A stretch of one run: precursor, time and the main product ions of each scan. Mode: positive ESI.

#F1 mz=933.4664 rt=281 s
148.0712 9
202.0833 24
203.0874 5
315.1679 53
316.1712 9
327.1660 14
619.3459 100
620.3500 49
621.3488 13

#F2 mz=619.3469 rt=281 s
148.0725 17
180.1008 31
181.1057 5
202.0833 50
203.0861 6
305.1867 8
315.1679 81
316.1706 15
327.1673 28
328.1705 6
349.1440 7
367.1566 8
619.3467 100

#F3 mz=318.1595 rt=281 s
81.0691 4
120.0808 5
126.0893 10
137.0600 5
149.0584 26
150.0618 31
151.0651 6
180.1009 100
181.1033 12
198.0813 5
206.0504 17
217.0155 5
224.0565 22
225.0649 6
240.0610 7
242.0689 19
275.0892 5
318.1603 6

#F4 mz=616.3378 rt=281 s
148.0721 20
180.1015 42
181.1054 5
202.0833 74
203.0875 4
305.1853 21
306.1889 6
315.1689 100
316.1701 15
327.1678 41
328.1718 6
349.1509 8
367.1575 15
614.3709 4

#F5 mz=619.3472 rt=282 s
124.1024 4
148.0716 10
180.1006 10
202.0835 46
203.0576 3
203.0922 6
242.0708 4
307.1936 7
315.1673 74
316.1664 6
327.1642 12
328.1757 4
349.1435 5
555.3168 4
617.3680 5
619.3478 100

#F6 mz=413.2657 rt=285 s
81.0665 2
107.0834 2
180.1623 2
201.1204 2
252.2276 3
265.1847 2
291.1160 3
292.2614 3
357.2785 3
375.2493 2
377.2546 4
395.2387 3
397.2613 2
401.7513 4
402.7338 2
411.2759 5
411.3083 2
413.2656 100

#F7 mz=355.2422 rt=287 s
99.0449 9
123.1214 8
125.0964 11
133.0990 9
175.1496 9
186.9173 11
219.0505 9
235.0619 7
240.0357 8
254.2458 29
275.1855 7
295.0981 9
299.2022 14
322.0290 7
325.1222 8
338.2755 8
353.2313 17
355.2426 100

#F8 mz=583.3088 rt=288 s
162.1130 3
203.1760 2
211.0903 2
227.1239 3
299.1523 2
303.1667 2
337.0962 2
337.1169 2
385.1781 2
395.2014 9
396.2044 3
399.2022 2
409.2082 2
423.2039 4
563.3251 2
580.3146 2
581.3096 12
583.3093 100

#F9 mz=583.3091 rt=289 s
162.1126 8
189.1225 6
203.1134 7
255.1551 7
277.2169 6
295.2254 9
303.1659 7
337.1016 9
395.1990 6
399.2039 6
409.2292 6
427.6838 7
523.3061 7
580.3239 9
580.3629 9
581.2969 29
581.4055 9
583.3121 100

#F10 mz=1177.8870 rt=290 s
339.2678 5
357.2785 100
358.2822 25
375.2887 30
376.2926 6
749.5712 18
750.5756 9
785.5920 8

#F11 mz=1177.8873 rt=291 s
339.2667 5
357.2783 100
358.2817 24
375.2890 29
376.2922 8
749.5710 20
750.5754 10
785.5951 10
786.5975 5

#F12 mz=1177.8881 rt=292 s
339.2678 5
357.2774 100
358.2816 23
375.2895 32
376.2935 5
749.5717 13
750.5737 10
785.5942 8
786.6064 4

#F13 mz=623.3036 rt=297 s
163.1114 3
209.0757 6
211.0933 5
233.0833 3
234.0836 2
267.8881 3
309.1106 2
323.1751 3
337.1075 10
391.2872 3
435.1942 3
437.2123 9
620.3592 3
621.2676 3
621.3460 5
621.3854 5
621.4128 6
623.3029 100

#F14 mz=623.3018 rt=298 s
125.0697 5
171.1092 5
173.1302 6
209.0772 9
211.0823 6
232.1785 5
337.1050 6
337.2375 6
355.2612 5
414.2752 5
435.2206 5
437.2194 7
449.3061 5
473.2884 5
620.3965 10
621.3085 8
621.4071 12
623.3047 100

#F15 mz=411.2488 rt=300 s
83.0827 2
129.0914 2
145.1002 2
147.0740 2
181.2037 2
279.2281 3
309.8449 2
349.2339 2
355.2596 2
356.2679 2
374.2702 3
375.3059 2
393.2817 3
393.3239 2
395.2951 3
407.2383 2
409.2339 2
411.2516 100

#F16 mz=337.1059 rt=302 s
119.0856 1
121.0438 1
145.0798 1
147.1216 1
151.0619 1
154.1253 1
172.1142 1
189.1705 1
209.0674 1
209.1160 1
249.1867 1
289.1056 1
293.1916 1
293.8950 1
306.1962 1
335.2184 9
337.1039 100

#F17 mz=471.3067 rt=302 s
95.0839 9
125.0587 8
141.0871 8
149.0916 10
163.1204 9
175.1474 7
183.1017 7
190.1330 7
259.1229 7
277.1416 9
308.2690 7
314.1560 7
451.2861 7
455.2871 11
456.3467 7
465.2524 7
469.2892 12
471.3078 100

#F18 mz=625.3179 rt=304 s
135.1100 1
211.0939 4
227.1280 3
228.1329 1
337.1041 1
398.2197 1
415.2352 2
416.2353 1
437.2120 17
438.2166 4
571.7344 1
586.3372 1
605.3564 1
607.3240 1
622.0322 3
623.3486 1
625.3187 100

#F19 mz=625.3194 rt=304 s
125.0939 2
189.1097 2
211.0746 1
211.0980 4
227.1275 2
324.1449 1
399.2057 1
415.2354 3
437.2131 14
438.2206 4
439.2214 1
569.3016 1
587.3199 1
588.3333 1
622.0315 3
622.3427 1
622.3871 1
625.3210 100

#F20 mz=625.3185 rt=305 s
107.0829 2
153.0878 2
209.1430 2
211.0664 2
211.0912 5
229.0955 2
313.1283 2
337.1045 3
338.1086 2
437.2127 17
438.2061 2
477.9800 2
558.0136 2
604.6473 2
611.3305 2
622.0273 7
623.3033 4
625.3196 100

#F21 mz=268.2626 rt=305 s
81.0663 4
83.0684 5
111.1200 4
121.0984 6
123.8731 5
149.0866 4
154.0103 5
167.0818 5
178.9983 4
207.1155 4
222.1915 5
226.1896 5
236.0274 6
242.1443 5
249.1472 8
249.1821 5
251.1976 10
268.2657 100

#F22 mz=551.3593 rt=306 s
121.0880 13
126.0961 12
134.0932 11
136.1129 22
137.9759 10
180.1032 100
259.1791 35
304.1937 11
305.1866 38
337.1051 22
535.3563 10
548.2748 14
548.3286 12
548.3876 18
549.2964 26
549.3336 29
549.3727 25
551.3559 26

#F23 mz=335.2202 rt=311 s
81.0661 5
89.0193 3
95.0850 4
127.1176 3
133.0819 3
149.0582 35
150.0609 12
151.0682 8
151.1041 4
199.1570 3
214.1015 3
232.1762 3
283.2117 3
293.1330 5
295.0597 4
325.1606 3
333.1952 9
335.2188 100

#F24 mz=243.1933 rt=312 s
99.0804 39
112.0839 48
113.1301 43
118.9181 46
123.1143 41
125.0938 43
133.0942 59
137.0927 43
139.0943 57
195.0517 41
195.0837 69
225.1046 41
225.1437 61
225.1800 61
235.0339 54
238.1141 44
241.1290 44
243.1922 100

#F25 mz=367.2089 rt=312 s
167.1066 4
171.1159 4
249.1411 4
365.1348 100
365.1959 7
365.2304 14
367.2085 54

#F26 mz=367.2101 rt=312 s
365.1351 100
365.1906 6
365.2310 7
367.2093 31

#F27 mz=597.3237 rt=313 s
93.9060 4
125.0974 6
214.1280 3
345.1792 9
353.1905 4
357.2772 6
397.2140 4
455.2318 5
470.2649 6
483.7460 3
535.3105 3
565.2916 3
581.3605 4
594.2639 4
594.3251 6
595.2583 5
595.3155 39
597.3242 100

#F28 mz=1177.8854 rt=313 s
339.2678 6
357.2786 100
358.2816 24
375.2885 13
785.5934 40
786.5972 21
787.5996 5

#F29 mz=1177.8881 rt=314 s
339.2683 8
357.2790 100
358.2821 31
375.2891 15
785.5936 43
786.5970 24
787.6002 7

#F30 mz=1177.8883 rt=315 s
339.2679 7
357.2787 100
358.2819 29
375.2892 16
785.5934 45
786.5967 26
787.6009 7

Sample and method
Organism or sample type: Homo sapiens
Acquired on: maXis
This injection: material: feces
Study: Danone fermentation study
Accession: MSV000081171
